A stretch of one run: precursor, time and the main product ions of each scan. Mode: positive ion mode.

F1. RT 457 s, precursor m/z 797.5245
797.5222:100 795.4829:2 780.3740:1 766.3031:1 737.4728:1 537.2632:1

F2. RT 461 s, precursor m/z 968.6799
952.4322:28 951.4849:36 935.4974:25 934.4866:24 933.5064:24 903.4919:100 789.4575:53 412.2604:28 411.2565:67 353.2167:34

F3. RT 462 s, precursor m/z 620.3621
586.3655:100 540.0049:82

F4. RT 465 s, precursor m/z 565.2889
565.2950:100 563.3792:29 547.2869:17 547.2130:3 546.2999:3 533.2306:3 519.2957:4 507.2930:10 449.2153:5 240.2668:3

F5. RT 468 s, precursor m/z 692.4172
690.4456:10 676.4056:9 675.3839:21 675.2917:11 674.3046:11 673.3254:10 658.3871:28 657.3854:100 621.3766:10 611.3796:13

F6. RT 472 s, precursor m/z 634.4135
632.3774:10 615.3592:12 614.3154:10 601.3218:4 575.3767:28 573.3036:5 569.3338:9 563.3755:32 562.3645:22 561.3598:100

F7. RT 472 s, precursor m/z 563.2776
563.2823:100 561.3555:9 561.3007:4 561.2553:5 496.2285:1 464.2404:1 449.2125:2 271.1160:1 127.1216:1

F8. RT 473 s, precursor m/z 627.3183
627.3168:88 625.3643:64 392.1724:5 369.1577:100 351.1471:40 333.1392:6

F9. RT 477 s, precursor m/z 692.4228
659.3884:10 658.3869:46 657.3837:100 640.3750:5 639.3731:13 621.4179:13

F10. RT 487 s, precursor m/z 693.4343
693.4391:17 658.3870:16 657.3837:34 622.4205:11 621.4176:100

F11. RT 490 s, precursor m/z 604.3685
585.3243:29 585.2413:11 569.3315:90 551.3185:6 533.3293:100 435.2745:12 431.2369:5 391.2496:11 321.2068:5 259.1154:5

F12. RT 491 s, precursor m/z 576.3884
576.3889:100 486.2945:1 485.2888:3 413.2683:4

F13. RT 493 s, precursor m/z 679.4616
679.4604:100 677.4071:7

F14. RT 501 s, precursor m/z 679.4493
677.4233:100 662.4058:7 661.4070:12 661.3154:12 619.3099:19 573.3275:10 570.2620:11 538.2727:9 537.2678:26 289.2160:16

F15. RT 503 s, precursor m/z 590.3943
574.3705:32 573.3668:76 542.3430:19 541.3378:45 531.2569:66 482.2123:30 450.2216:40 449.2151:100 289.2169:20 271.1156:22

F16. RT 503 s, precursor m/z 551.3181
551.3192:100 549.3202:1 549.2533:4 533.3209:1 449.2143:5 421.2196:6 409.1828:3 381.1886:3 243.1200:2 199.0938:1

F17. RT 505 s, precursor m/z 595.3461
595.3453:100 493.2407:4 465.2455:7 453.2093:2 425.2133:2 287.1466:3 271.1515:1 268.2997:1

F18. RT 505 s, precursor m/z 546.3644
527.2800:77 512.2317:55 508.2908:41 487.2295:52 457.7921:41 457.2578:50 438.1844:60 406.1959:62 405.1850:100 387.2012:62

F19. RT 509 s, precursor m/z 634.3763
617.3907:29 586.3278:42 585.3241:100 493.2406:36 407.2422:21 363.2162:65 319.1901:47 307.1902:24 275.1639:53 231.1377:30

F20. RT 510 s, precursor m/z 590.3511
573.3638:26 542.3012:42 541.2974:100 481.2791:15 449.2142:23 363.2162:49 319.1897:40 307.1900:17 275.1638:45 231.1376:30

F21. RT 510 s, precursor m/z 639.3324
637.3548:100 621.2919:31 537.2671:83 509.2712:59 497.2358:70 469.2391:42 375.1611:40 359.1674:86 331.1717:50 271.1494:39

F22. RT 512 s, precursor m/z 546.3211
530.3400:23 529.3365:60 498.2751:36 497.2709:100 437.2526:15 405.1878:9 363.2160:31 319.1899:19 275.1638:20 231.1376:12

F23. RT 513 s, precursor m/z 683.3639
683.3633:100 681.3831:3 268.2990:2 187.2249:5 186.2214:49 181.1221:2 149.0963:2 117.0544:3

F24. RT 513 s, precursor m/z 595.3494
595.3500:100 593.3229:3 493.2404:9 465.2459:8 453.2083:3 425.2144:4 287.1464:2

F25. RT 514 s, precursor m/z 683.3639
681.4687:24 681.3802:60 665.3520:13 581.2910:40 553.2981:100 541.2622:23 513.2669:23 447.2201:12 403.1936:19 375.1983:18

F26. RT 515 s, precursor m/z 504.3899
504.3896:100

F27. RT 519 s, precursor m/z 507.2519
507.2587:100 505.3927:13 505.2805:9 489.3148:2 476.1653:1 475.2652:1 405.1881:5 365.1570:12 342.2720:1 243.0836:2

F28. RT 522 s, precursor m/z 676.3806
674.3874:29 657.3340:14 656.4288:34 643.3295:16 638.4025:14 615.3838:30 614.3739:100 613.3674:11 574.3061:43 451.3580:11

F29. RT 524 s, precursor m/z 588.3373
570.3264:15 569.3886:22 569.3297:35 531.3520:40 521.2744:49 513.3094:27 493.2799:37 486.3752:15 349.1976:27 305.1721:100

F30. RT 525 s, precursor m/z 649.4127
649.4126:100 577.3932:1

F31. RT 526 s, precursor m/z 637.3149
637.3181:100 635.4275:3 635.3144:2

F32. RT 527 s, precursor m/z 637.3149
637.3185:100 635.4379:8 609.3240:13 507.2551:1 493.2379:4 453.2092:8 359.1668:2 331.1357:1 315.1426:2 227.0894:2

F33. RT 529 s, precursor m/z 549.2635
549.2653:100 547.3496:4 547.2877:10 521.2720:7 405.1876:2 387.2114:2 365.1564:14 271.1141:1 243.0830:2 227.0888:3

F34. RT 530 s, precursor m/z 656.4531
656.4517:100 654.4353:11 654.3446:15 484.0283:1 448.6852:1 357.0849:1 195.1205:1 147.1902:1 107.0852:1 104.1072:1

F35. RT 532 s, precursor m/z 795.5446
795.5437:100 737.5013:1

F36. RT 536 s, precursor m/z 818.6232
816.5152:100 815.5114:16 730.4050:5

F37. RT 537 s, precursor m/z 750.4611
731.3309:60 730.3258:100

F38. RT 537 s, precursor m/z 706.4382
647.4285:65 635.4328:100 631.4017:61 573.3549:49 563.3798:94 505.3386:97 447.2907:61 429.2795:55 389.2487:64 371.2381:51

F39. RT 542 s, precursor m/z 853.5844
853.5856:100 795.5441:1

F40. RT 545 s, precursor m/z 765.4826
763.4781:87 763.3894:100 480.8405:32 382.7479:33 324.3240:33 264.8597:35 201.7679:34 185.0218:32 111.9222:31 100.9443:32

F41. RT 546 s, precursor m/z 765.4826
765.4961:100

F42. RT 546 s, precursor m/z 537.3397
537.3394:100 535.2855:28

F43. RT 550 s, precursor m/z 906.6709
904.5675:100

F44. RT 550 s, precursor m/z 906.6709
904.5674:100 818.4575:15

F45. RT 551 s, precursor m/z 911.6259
911.6259:100 291.2313:1 133.0855:1 103.0386:1 87.0437:1

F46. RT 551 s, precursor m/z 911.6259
911.6263:100 853.5829:1 679.4606:1

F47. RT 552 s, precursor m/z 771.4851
771.4855:100 117.0911:1

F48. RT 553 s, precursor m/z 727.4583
727.4587:100 69.0443:1

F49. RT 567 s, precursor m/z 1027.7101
1027.7103:100

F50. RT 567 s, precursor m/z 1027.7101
1027.7107:100 969.6676:1

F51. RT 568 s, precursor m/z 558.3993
513.3412:55 501.3756:25 500.2704:16 387.2008:100 335.2575:13 292.2357:19 291.2307:51 247.2065:16 209.1184:19 165.0919:17

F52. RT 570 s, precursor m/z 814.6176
814.6183:100 726.6022:1 624.5079:1 623.5032:2 559.3811:1 558.3785:4 487.3829:1 486.3788:4

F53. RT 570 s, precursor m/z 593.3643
593.3649:100 591.3463:5

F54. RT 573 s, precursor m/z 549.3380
549.3395:100 450.2180:2 449.2142:13 410.1859:2 409.1828:22 315.1409:3 287.1098:3 271.1150:6 199.0577:3 183.0625:3

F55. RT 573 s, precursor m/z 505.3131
505.3131:100 476.2643:1

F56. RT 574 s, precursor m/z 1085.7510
1085.7520:100

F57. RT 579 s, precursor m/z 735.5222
735.5214:100 733.5074:11

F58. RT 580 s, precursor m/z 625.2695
625.2670:100 623.3693:90 607.2512:12 581.2724:18 566.2514:18 565.2437:36 539.2614:11 538.2563:83 536.2440:7 521.2506:15

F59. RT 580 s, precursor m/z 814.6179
814.6172:100 726.6010:3 623.5023:3 558.3776:7 486.3784:6

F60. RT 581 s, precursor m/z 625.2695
623.3821:92 607.2513:56 593.3447:18 591.3127:25 581.2728:40 567.2888:23 565.2427:54 538.2554:100 537.2564:18 521.2532:32

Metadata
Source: Ostreopsis
Instrument: LTQ Orbitrap Elite
Method: HCD 25 fragmentation
Extract: PPL solid phase extraction at pH 2
Material: culture supernatant
Data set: Non-targted LC-MS/MS of Ostreopsis exometabolome from culture PPL extracts and PLTX standard
